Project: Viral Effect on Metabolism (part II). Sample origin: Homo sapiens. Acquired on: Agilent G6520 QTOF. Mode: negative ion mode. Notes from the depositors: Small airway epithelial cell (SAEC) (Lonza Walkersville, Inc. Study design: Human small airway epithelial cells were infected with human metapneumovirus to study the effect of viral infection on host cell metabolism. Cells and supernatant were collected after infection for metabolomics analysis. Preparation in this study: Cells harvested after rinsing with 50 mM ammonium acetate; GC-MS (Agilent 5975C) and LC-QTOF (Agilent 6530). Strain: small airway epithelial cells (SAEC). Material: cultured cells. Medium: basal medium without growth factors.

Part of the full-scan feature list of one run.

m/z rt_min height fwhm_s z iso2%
307.004 8.69 1.3e3 46 - -
323.098 8.69 1.1e3 12 - -
841.095 8.71 3.6e3 16 1 46
959.001 8.71 1.9e3 20 - -
1016.973 8.71 1.2e3 22 - -
1014.972 8.71 1.1e3 15 1 -
427.124 8.73 1.8e3 21 - -
486.896 8.73 1.2e3 32 - -
380.974 8.73 1.1e3 8 - -
1041.219 8.74 1.5e3 18 1 96
1099.179 8.74 1.4e3 14 - -
282.962 8.74 1.3e3 9 - -
426.943 8.74 1.1e3 16 - -
1101.179 8.78 1.4e3 16 - -
129.052 8.78 1.2e3 11 - -
289.074 8.78 1.2e3 12 - -
129.090 8.78 1.1e3 16 - -
430.966 8.78 1.1e3 24 - -
393.164 8.79 2.2e3 8 - -
423.083 8.79 1.4e3 9 - -
211.069 8.79 1.2e3 13 - -
983.259 8.83 2.3e3 20 1 -
119.135 8.83 1.4e3 236 - -
997.019 8.83 1.4e3 26 - -
209.070 8.83 1.4e3 6 - -
521.146 8.83 1.2e3 27 - -
483.099 8.83 1.1e3 6 - -
637.063 8.88 1.4e3 11 - -
675.220 8.93 1.3e3 32 - -
391.123 8.93 1.2e3 19 - -
516.936 8.93 1.1e3 16 - -
833.182 8.94 1.1e3 38 - -
181.002 8.96 2.2e3 48 - -
744.966 8.96 1.1e3 24 - -
402.098 8.98 1.5e3 31 - -
241.090 8.98 1.4e3 18 - -
520.164 8.98 1.4e3 43 - -
1033.307 8.98 1.3e3 40 - -
1050.042 8.99 1.4e3 19 - -
335.069 8.99 1.1e3 8 - -
579.167 9.01 2.4e3 15 - -
230.984 9.01 1.6e3 11 - -
761.248 9.01 1.2e3 46 - -
507.056 9.01 1.1e3 12 - -
637.066 9.03 1.9e3 5 - -
364.116 9.06 1.9e3 39 - -
416.969 9.06 1.2e3 17 - -
388.822 9.06 1.1e3 109 - -
518.183 9.08 1.6e3 67 - -
461.051 9.08 1.2e3 36 - -
134.898 9.09 1.6e3 22 - -
394.159 9.09 1.6e3 52 - -
141.124 9.09 1.2e3 36 - -
201.040 9.13 2.0e3 34 - -
908.055 9.13 1.6e3 76 - -
792.142 9.13 1.6e3 50 - -
458.979 9.13 1.5e3 41 - -
305.023 9.14 2.7e3 61 - -
437.004 9.14 1.4e3 27 - -
271.083 9.16 1.5e3 42 - -
457.149 9.16 1.2e3 38 - -
289.072 9.16 1.1e3 9 - -
532.061 9.18 1.7e3 60 - -
473.103 9.18 1.1e3 50 - -
391.126 9.19 1.3e3 41 - -
378.983 9.21 1.2e3 61 - -
416.963 9.23 1.6e3 17 - -
246.979 9.23 1.4e3 52 - -
647.975 9.23 1.1e3 21 - -
695.025 9.24 1.6e3 49 - -
113.035 9.24 1.6e3 81 - -
387.036 9.24 1.1e3 13 - -
516.934 9.24 1.1e3 30 - -
236.067 9.26 2.0e3 44 - -
161.996 9.26 2.0e3 41 - -
456.197 9.26 1.1e3 26 - -
434.945 9.28 3.2e3 80 - -
674.221 9.28 2.9e3 52 - -
530.060 9.28 2.3e3 57 - -
590.019 9.28 1.3e3 28 - -
270.980 9.28 1.2e3 7 - -
258.050 9.28 1.1e3 10 - -
997.029 9.28 1.1e3 25 - -
429.038 9.28 1.0e3 28 - -
214.029 9.29 2.7e3 16 - -
790.141 9.29 1.5e3 46 1 -
481.033 9.29 1.1e3 8 - -
474.107 9.31 1.8e3 58 - -
732.180 9.31 1.7e3 50 - -
588.017 9.31 1.5e3 17 - -
494.964 9.31 1.2e3 26 - -
850.099 9.31 1.1e3 37 - -
472.100 9.33 4.1e3 54 - -
393.162 9.33 3.2e3 49 - -
201.041 9.33 1.7e3 15 - -
241.217 9.33 1.7e3 10 - -
269.980 9.33 1.5e3 38 - -
262.065 9.33 1.1e3 62 - -
527.120 9.34 1.6e3 6 - -
490.905 9.38 1.8e3 77 - -
